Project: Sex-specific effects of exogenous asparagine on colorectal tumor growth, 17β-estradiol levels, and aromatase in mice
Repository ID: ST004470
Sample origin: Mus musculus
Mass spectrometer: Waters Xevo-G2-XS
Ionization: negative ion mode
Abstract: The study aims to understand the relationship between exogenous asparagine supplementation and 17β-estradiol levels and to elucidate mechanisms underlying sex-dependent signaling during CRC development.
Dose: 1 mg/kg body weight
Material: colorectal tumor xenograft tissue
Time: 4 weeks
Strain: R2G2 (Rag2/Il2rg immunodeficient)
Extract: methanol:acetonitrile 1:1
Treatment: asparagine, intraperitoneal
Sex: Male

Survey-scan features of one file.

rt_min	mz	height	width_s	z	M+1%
11.59	283.263	2.3e3	3	-	-
11.59	723.977	1.6e3	34	-	-
11.60	821.563	1.2e3	29	-	-
11.62	283.260	2.0e3	2	-	-
11.62	739.006	1.7e3	4	-	-
11.62	722.508	1.6e3	12	-	-
11.65	750.539	1.9e3	26	-	-
11.65	701.487	2.9e3	7	-	-
11.66	740.517	1.8e3	18	-	-
11.69	728.551	2.0e3	20	-	-
11.71	281.244	3.8e3	3	-	-
11.72	739.005	1.6e3	3	-	-
11.72	648.619	1.2e3	5	-	-
11.72	702.496	1.2e3	11	-	-
11.72	266.148	1.1e3	9	-	-
11.75	279.229	1.6e3	5	-	-
11.75	397.220	1.5e3	6	-	-
11.76	305.814	1.3e3	3	-	-
11.79	728.013	1.1e3	4	-	-
11.80	873.675	1.4e3	10	-	-
11.80	778.564	1.4e3	21	-	-
11.81	804.572	1.2e3	12	-	-
11.85	282.251	1.2e3	7	-	-
11.86	281.244	4.7e3	3	-	-
11.86	255.232	5.7e3	3	-	-
11.86	284.267	1.1e3	3	-	-
11.88	253.215	1.3e3	3	-	-
11.88	701.491	3.3e3	16	-	-
11.92	729.557	1.1e3	20	-	-
11.92	810.666	1.2e3	2	-	-
11.95	282.251	1.6e3	5	-	-
11.95	778.556	1.3e3	3	-	-
11.95	756.580	1.1e3	5	-	-
11.95	253.215	1.8e3	3	-	-
